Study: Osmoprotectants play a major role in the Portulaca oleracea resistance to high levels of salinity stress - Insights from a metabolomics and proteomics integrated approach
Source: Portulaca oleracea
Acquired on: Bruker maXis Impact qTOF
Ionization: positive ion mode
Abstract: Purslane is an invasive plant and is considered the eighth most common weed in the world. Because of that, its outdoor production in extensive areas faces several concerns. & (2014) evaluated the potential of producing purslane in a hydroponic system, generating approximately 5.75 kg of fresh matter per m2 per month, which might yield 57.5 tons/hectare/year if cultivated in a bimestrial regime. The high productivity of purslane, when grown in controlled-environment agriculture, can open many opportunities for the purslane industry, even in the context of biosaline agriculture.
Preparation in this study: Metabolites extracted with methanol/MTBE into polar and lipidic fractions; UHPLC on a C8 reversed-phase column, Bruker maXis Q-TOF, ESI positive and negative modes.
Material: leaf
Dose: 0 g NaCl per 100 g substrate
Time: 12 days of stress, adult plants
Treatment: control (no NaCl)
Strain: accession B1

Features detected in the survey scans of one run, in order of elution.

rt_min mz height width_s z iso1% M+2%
15.71 523.865 8.4e2 7 - - -
15.72 841.672 1.2e3 27 - - -
15.72 1042.249 9.1e2 11 - - -
15.72 1057.801 8.3e2 18 - - -
15.72 713.624 1.5e3 32 - - -
15.72 822.751 8.0e2 8 - - -
15.73 708.668 1.4e3 50 - - -
15.73 903.737 1.3e3 11 - - -
15.73 491.839 1.1e3 6 - - -
15.75 923.014 1.1e3 340 - - -
15.75 758.554 1.1e3 4 - - -
15.75 971.784 8.2e2 10 - - -
15.76 339.346 1.4e3 135 - - -
15.76 836.610 1.0e3 8 - - -
15.77 899.784 1.3e3 14 - - -
15.77 433.333 1.1e3 26 - - -
15.77 987.760 1.1e3 12 1 77 -
15.77 751.539 8.7e2 15 - - -
15.78 966.831 1.6e3 16 - - -
15.79 441.300 1.1e3 46 - - -
15.79 535.547 9.6e2 6 - - -
15.79 954.685 9.3e2 7 - - -
15.80 714.626 1.2e3 30 - - -
15.80 838.605 9.5e2 7 - - -
15.80 722.518 9.4e2 25 - - -
15.80 855.288 7.8e2 4 - - -
15.81 809.580 1.0e3 26 - - -
15.82 874.971 1.1e3 12 - - -
15.82 897.646 8.7e2 3 - - -
15.82 458.264 8.0e2 13 - - -
15.82 778.234 7.8e2 3 - - -
15.82 526.559 7.7e2 4 - - -
15.82 430.914 8.9e2 6 - - -
15.82 920.708 8.6e2 12 - - -
15.82 700.845 8.5e2 12 - - -
15.82 623.034 8.0e2 12 - - -
15.83 344.229 9.2e2 18 - - -
15.84 958.884 1.2e3 29 - - -
15.85 967.835 1.6e3 19 - - -
15.85 922.787 1.2e3 10 - - -
15.86 709.672 1.2e3 13 - - -
15.86 896.646 1.0e3 15 - - -
15.86 984.209 9.4e2 31 - - -
15.86 1070.769 9.0e2 8 - - -
15.86 719.857 8.8e2 10 - - -
15.86 945.730 8.7e2 5 - - -
15.86 623.454 7.6e2 5 - - -
15.87 815.655 8.6e2 5 - - -
15.87 360.323 7.6e2 7 - - -
15.87 955.187 9.9e2 5 - - -
15.88 680.486 7.9e2 5 - - -
15.88 797.250 7.7e2 4 3 134 -
15.89 924.802 1.1e3 12 - - -
15.89 297.244 1.0e3 18 - - -
15.89 1012.730 8.9e2 6 - - -
15.89 874.634 8.8e2 4 - - -
15.90 489.808 1.1e3 32 - - -
15.90 923.791 8.4e2 11 - - -
15.91 720.192 8.4e2 16 - - -
15.91 704.584 8.3e2 3 - - -
15.91 353.267 8.1e2 9 - - -
15.91 803.652 7.7e2 3 - - -
15.92 758.553 1.0e3 7 - - -
15.92 491.839 9.9e2 21 - - -
15.92 308.196 7.9e2 3 - - -
15.93 925.807 1.0e3 5 - - -
15.93 752.039 8.7e2 2 - - -
15.93 778.570 8.3e2 9 - - -
15.94 522.599 1.1e3 43 - - -
15.94 925.665 9.1e2 13 - - -
15.94 355.012 8.7e2 4 - - -
15.94 739.205 8.5e2 14 - - -
15.96 897.145 1.2e3 47 - - -
15.96 549.561 7.9e2 6 - - -
15.96 1042.250 7.7e2 6 - - -
15.97 795.729 1.2e3 5 - - -
15.97 884.772 9.8e2 17 - - -
15.97 959.887 9.1e2 25 - - -
15.97 688.612 7.8e2 3 - - -
15.98 838.601 9.5e2 36 - - -
15.98 954.684 8.9e2 5 - - -
15.98 654.333 8.0e2 3 - - -
16.00 783.729 9.2e2 20 - - -
16.01 988.930 8.3e2 8 - - -
16.02 821.587 1.2e3 12 - - -
16.02 368.425 9.5e2 4 - - -
16.02 441.299 8.5e2 7 - - -
16.03 610.652 1.3e3 11 1 47 -
16.03 810.080 8.8e2 8 - - -
16.04 859.812 1.5e3 20 - - -
16.04 839.103 1.0e3 46 - - -
16.04 822.591 1.0e3 6 - - -
16.04 299.261 8.8e2 6 - - -
16.04 308.193 7.6e2 2 - - -
16.04 1013.230 7.6e2 5 - - -
16.05 782.726 1.6e3 37 - - -
16.06 804.580 1.4e3 12 - - -
16.06 805.597 1.1e3 5 - - -
16.06 829.672 9.5e2 31 - - -
16.07 523.866 9.3e2 14 - - -
16.07 800.659 9.0e2 11 - - -
16.07 430.914 8.6e2 5 - - -
16.07 1008.898 1.6e3 11 1 65 -
16.08 778.235 1.1e3 26 - - -
16.08 681.163 1.0e3 16 3 82 -
16.08 816.596 7.7e2 6 - - -
16.09 882.729 1.2e3 10 - - -
16.09 822.678 1.1e3 6 - - -
16.09 805.614 9.8e2 5 - - -
16.09 535.546 8.4e2 14 - - -
16.09 795.729 8.2e2 4 - - -
16.09 758.553 7.8e2 4 - - -
16.10 858.809 1.7e3 20 - - -
16.10 308.195 9.3e2 7 - - -
16.10 719.858 8.6e2 3 - - -
16.11 869.692 1.4e3 10 - - -
16.11 461.364 1.2e3 79 - - -
16.11 926.167 9.8e2 19 - - -
16.11 874.971 9.1e2 12 - - -
16.11 1042.251 8.8e2 5 - - -
16.12 361.029 1.1e3 14 - - -
16.12 988.929 1.1e3 4 - - -
16.12 739.540 1.3e3 11 - - -
16.12 836.277 8.5e2 19 - - -
16.13 885.676 9.8e2 7 - - -
16.13 894.320 8.1e2 11 - - -
16.14 955.187 7.7e2 11 - - -
16.15 797.247 7.9e2 5 - - -
16.16 868.125 9.0e2 41 - - -
16.16 433.333 8.0e2 18 - - -
16.17 430.245 9.5e2 16 - - -
16.17 984.207 8.1e2 10 2 70 -
16.18 563.577 1.1e3 30 - - -
16.18 780.560 8.6e2 9 2 106 -
16.19 954.687 1.1e3 23 - - -
16.20 720.192 9.4e2 14 - - -
16.21 778.570 9.3e2 17 - - -
16.21 344.229 8.1e2 9 - - -
16.22 531.855 9.3e2 2 - - -
16.22 896.645 8.6e2 18 - - -
16.22 697.676 1.2e3 24 - - -
16.22 537.442 8.5e2 8 - - -
16.23 855.626 8.6e2 18 - - -
16.23 1521.977 8.5e2 28 - - -
16.24 414.432 1.3e3 22 - - -
16.24 704.586 1.3e3 14 - - -
16.25 664.465 1.0e3 29 - - -
16.25 719.858 8.5e2 12 - - -
16.26 758.887 1.1e3 41 - - -
16.26 846.808 9.2e2 6 - - -
16.26 713.622 8.8e2 2 - - -
16.27 855.685 1.2e3 18 - - -
16.27 905.748 1.1e3 5 - - -
16.27 491.840 8.2e2 2 - - -
16.27 836.765 7.8e2 15 - - -
16.27 399.400 1.0e3 12 - - -
16.27 777.900 9.5e2 14 - - -
16.28 839.711 9.2e2 5 - - -
16.29 1026.837 1.0e3 29 - - -
16.29 955.189 9.2e2 9 - - -
16.29 702.627 9.0e2 27 - - -
16.30 700.844 1.0e3 15 - - -
16.30 378.901 9.4e2 21 - - -
16.30 722.518 8.0e2 8 - - -
16.30 758.223 7.6e2 4 - - -
16.31 715.585 1.0e3 15 - - -
16.32 925.665 9.4e2 31 - - -
16.32 817.266 8.2e2 11 - - -
16.32 817.671 1.3e3 32 1 52 -
16.32 433.333 9.0e2 10 - - -
16.32 550.629 8.0e2 9 - - -
16.34 1013.227 8.8e2 15 - - -
16.34 780.559 8.7e2 12 - - -
16.35 896.774 1.0e3 10 - - -
16.35 694.658 8.4e2 3 - - -
16.35 835.940 8.0e2 3 - - -
16.36 701.623 1.5e3 27 - - -
16.36 839.715 9.3e2 6 - - -
16.36 810.082 8.4e2 20 - - -
16.37 835.761 1.4e3 17 - - -
16.37 718.601 1.4e3 26 - - -
16.37 743.612 8.4e2 9 - - -
16.37 1043.819 8.0e2 4 - - -
16.37 304.897 1.1e3 18 - - -
16.37 344.229 1.1e3 3 - - -
16.37 996.897 9.8e2 10 - - -
16.37 368.426 9.0e2 7 - - -
16.37 470.334 8.7e2 27 - - -
16.38 523.863 1.2e3 4 - - -
16.38 816.594 9.8e2 3 - - -
16.38 861.776 8.6e2 21 - - -
16.38 836.612 8.3e2 8 - - -
16.39 1041.809 1.5e3 31 - - -
16.39 901.798 1.3e3 21 - - -
16.39 361.029 1.1e3 4 - - -
16.39 297.243 9.2e2 12 - - -
16.39 856.688 9.0e2 14 - - -
16.39 752.040 9.0e2 13 - - -
16.40 874.970 1.0e3 25 - - -
16.40 308.194 9.7e2 3 - - -
16.42 719.858 9.2e2 9 - - -
16.42 739.206 8.1e2 15 - - -
16.42 926.166 7.9e2 7 - - -
16.42 905.752 1.5e3 19 - - -
16.42 722.684 1.1e3 13 3 79 -
16.42 301.141 9.2e2 8 - - -
16.43 797.745 1.4e3 29 - - -
16.43 824.766 1.1e3 16 - - -
16.43 821.745 9.1e2 13 - - -
16.44 300.897 9.7e2 7 - - -
16.44 398.388 9.5e2 3 - - -
16.44 491.839 8.2e2 11 - - -
16.45 781.057 1.1e3 2 - - -
16.46 1042.813 1.7e3 4 - - -
16.46 751.539 1.1e3 46 - - -
16.46 897.144 1.0e3 6 - - -
16.46 720.526 7.8e2 11 - - -
16.47 1014.943 8.9e2 9 - - -
16.47 353.267 8.7e2 10 - - -
16.47 777.902 8.2e2 16 - - -
16.47 797.915 8.0e2 5 - - -
16.47 482.407 1.0e3 45 - - -
16.47 1070.768 8.4e2 3 - - -
16.47 705.584 7.9e2 12 - - -
16.48 438.380 9.4e2 5 - - -
16.48 701.176 8.6e2 4 - - -
16.48 983.707 8.2e2 10 - - -
16.49 367.114 1.4e3 50 - - -
16.49 922.725 1.4e3 20 - - -
16.49 430.245 1.0e3 19 - - -
16.50 924.805 1.4e3 11 - - -
16.50 1064.902 9.3e2 4 - - -
16.51 664.466 9.5e2 16 - - -
16.51 489.806 1.1e3 13 - - -
16.51 896.642 8.1e2 4 - - -
16.51 797.249 8.0e2 7 - - -
16.52 925.808 1.1e3 8 - - -
16.52 868.123 9.5e2 16 - - -
16.52 523.866 7.6e2 18 - - -
16.53 959.888 1.3e3 28 - - -
16.53 794.727 1.0e3 12 - - -
16.53 353.269 8.2e2 7 - - -
16.54 384.372 1.4e3 27 - - -
16.55 926.819 1.4e3 12 - - -
16.55 867.623 1.0e3 20 - - -
16.55 926.167 8.4e2 6 - - -
16.55 479.241 8.3e2 18 - - -
16.56 843.687 1.6e3 28 1 73 -
16.56 535.546 1.1e3 7 - - -
16.56 531.854 1.0e3 23 - - -
16.56 780.561 9.8e2 13 - - -
16.56 1012.727 9.0e2 11 - - -
16.56 468.391 8.8e2 15 - - -
16.56 453.786 7.6e2 10 - - -
16.56 704.585 1.4e3 27 - - -
16.57 299.260 9.8e2 14 - - -
16.57 980.817 7.8e2 17 - - -
16.58 816.929 9.3e2 10 - - -
16.59 739.205 7.8e2 5 - - -
16.60 927.822 1.0e3 11 - - -
16.60 433.333 9.8e2 22 - - -
16.60 718.600 9.6e2 7 - - -
16.60 662.151 8.8e2 5 - - -
16.60 700.844 8.6e2 9 - - -
16.60 388.255 8.2e2 5 - - -
16.61 860.773 1.3e3 27 - - -
16.61 688.611 1.2e3 35 - - -
16.61 683.657 1.0e3 40 - - -
16.61 441.300 9.9e2 32 - - -
16.61 489.808 9.9e2 10 - - -
16.61 429.375 8.9e2 6 - - -
16.61 947.748 8.4e2 10 - - -
16.62 810.083 8.1e2 15 - - -
16.63 797.917 9.1e2 8 - - -
16.63 955.189 9.0e2 17 - - -
16.65 986.908 9.4e2 24 - - -
16.65 979.812 8.9e2 17 - - -
16.66 417.266 8.8e2 6 - - -
16.66 722.517 8.2e2 16 - - -
16.66 897.145 7.9e2 7 - - -
16.66 654.337 7.8e2 3 - - -
16.66 926.168 1.2e3 3 - - -
16.66 660.667 9.8e2 11 - - -
16.67 894.321 9.3e2 4 - - -
16.68 433.333 9.8e2 22 - - -
16.68 794.728 9.2e2 9 - - -
16.68 1013.235 8.6e2 5 - - -
16.68 720.192 7.6e2 12 - - -
16.70 438.380 7.6e2 12 - - -
16.71 886.790 1.1e3 21 1 72 -
16.71 827.713 1.0e3 24 - - -
16.71 1015.792 1.2e3 11 - - -
16.71 545.511 1.1e3 11 - - -
16.71 809.581 1.0e3 31 - - -
16.72 415.432 1.7e3 6 - - -
16.72 782.762 1.6e3 5 - - -
16.72 781.061 9.6e2 6 - - -
16.72 803.691 8.7e2 6 - - -
16.72 482.409 8.5e2 15 - - -
16.72 664.469 7.9e2 5 - - -
16.72 752.043 7.6e2 9 - - -
16.73 925.665 9.7e2 43 - - -
16.73 838.603 9.4e2 15 - - -
16.74 1006.832 1.1e3 24 - - -
16.74 855.625 8.0e2 3 - - -
16.75 681.597 1.4e3 12 - - -
16.75 665.624 1.2e3 12 - - -
16.75 758.888 1.0e3 36 - - -
16.75 356.910 9.9e2 22 - - -
16.75 990.859 7.6e2 11 - - -
16.76 1000.817 7.9e2 3 - - -
16.76 368.427 1.0e3 10 - - -
16.76 777.902 8.2e2 8 - - -
16.77 1016.793 1.0e3 11 - - -
16.77 914.003 8.5e2 3 - - -
16.78 851.785 8.2e2 8 - - -
16.79 489.810 9.7e2 2 - - -
16.79 926.168 8.8e2 10 - - -
16.81 367.115 1.4e3 50 - - -
16.81 989.854 1.2e3 16 - - -
16.81 423.401 8.3e2 16 - - -
16.81 896.646 1.1e3 29 - - -
16.81 815.712 8.1e2 21 - - -
16.81 821.750 7.9e2 7 - - -
16.81 313.275 7.6e2 5 - - -
16.82 687.606 1.1e3 3 - - -
16.83 881.751 1.4e3 13 - - -
16.83 954.688 8.7e2 21 - - -
16.83 681.165 7.9e2 3 3 136 -
16.84 423.401 8.3e2 16 - - -
16.86 839.106 1.1e3 25 - - -
16.86 927.813 9.9e2 5 - - -
16.86 509.851 7.8e2 3 - - -
16.86 877.800 1.3e3 9 - - -
16.86 300.896 9.6e2 26 - - -
16.87 522.600 1.1e3 20 - - -
16.87 897.147 8.9e2 26 - - -
16.87 812.759 8.6e2 19 - - -
16.87 894.323 7.8e2 4 - - -
16.87 758.555 7.7e2 6 - - -
16.88 929.761 1.6e3 11 1 70 -
16.88 874.971 9.0e2 13 - - -
16.88 797.249 7.6e2 3 - - -
16.89 817.264 8.4e2 16 - - -
16.89 955.187 8.1e2 10 - - -
16.90 344.229 8.2e2 13 - - -
16.91 831.687 1.1e3 43 1 66 -
16.91 797.915 8.6e2 5 - - -
16.93 739.878 9.0e2 4 - - -
16.93 438.381 9.0e2 21 - - -
16.94 687.649 1.4e3 10 - - -
16.94 811.762 1.2e3 45 - - -
16.94 361.029 1.1e3 33 - - -
16.94 423.400 1.0e3 20 - - -
16.94 681.496 9.2e2 17 - - -
16.95 308.193 8.4e2 8 - - -
16.96 781.063 8.5e2 8 - - -
16.96 784.794 8.4e2 15 - - -
16.96 368.427 8.4e2 6 - - -
16.96 867.625 1.1e3 22 - - -
16.96 806.725 8.8e2 3 - - -
16.97 783.644 1.2e3 11 - - -
16.97 836.277 1.1e3 9 - - -
16.97 797.583 9.7e2 31 - - -
16.97 855.627 9.1e2 14 - - -
16.97 875.303 8.1e2 4 - - -
16.98 531.854 1.0e3 30 - - -
16.98 780.559 9.0e2 13 - - -
16.99 751.539 9.6e2 17 - - -
16.99 817.671 8.5e2 5 - - -
16.99 805.718 8.4e2 4 - - -
17.00 1070.767 8.6e2 5 - - -
17.00 809.581 8.3e2 10 - - -
17.01 700.845 1.2e3 16 - - -
17.01 767.669 1.1e3 11 - - -
17.01 587.360 1.0e3 58 - - -
17.01 926.167 1.0e3 19 - - -
17.01 522.598 8.5e2 5 - - -
17.02 719.857 9.7e2 8 - - -
17.03 682.655 7.9e2 4 - - -
17.05 513.844 1.0e3 3 - - -
17.05 810.082 9.8e2 13 - - -
17.05 739.541 9.1e2 19 - - -
17.06 453.786 8.6e2 6 - - -
17.06 489.808 1.2e3 10 - - -
17.06 356.910 8.5e2 19 - - -
17.06 984.208 8.4e2 30 - - -
17.07 758.222 7.7e2 4 - - -
17.08 378.901 8.2e2 5 - - -
17.09 837.777 1.6e3 24 - - -
17.10 1013.231 1.1e3 28 - - -
17.10 722.518 9.3e2 21 2 100 -
17.11 1071.273 8.1e2 8 - - -
17.11 306.895 1.1e3 82 - - -
17.11 623.033 9.6e2 8 - - -
17.11 751.540 8.6e2 16 - - -
17.11 870.710 7.8e2 8 - - -
17.12 720.192 8.0e2 12 - - -
17.13 368.427 8.9e2 6 - - -
17.14 361.029 1.1e3 16 - - -
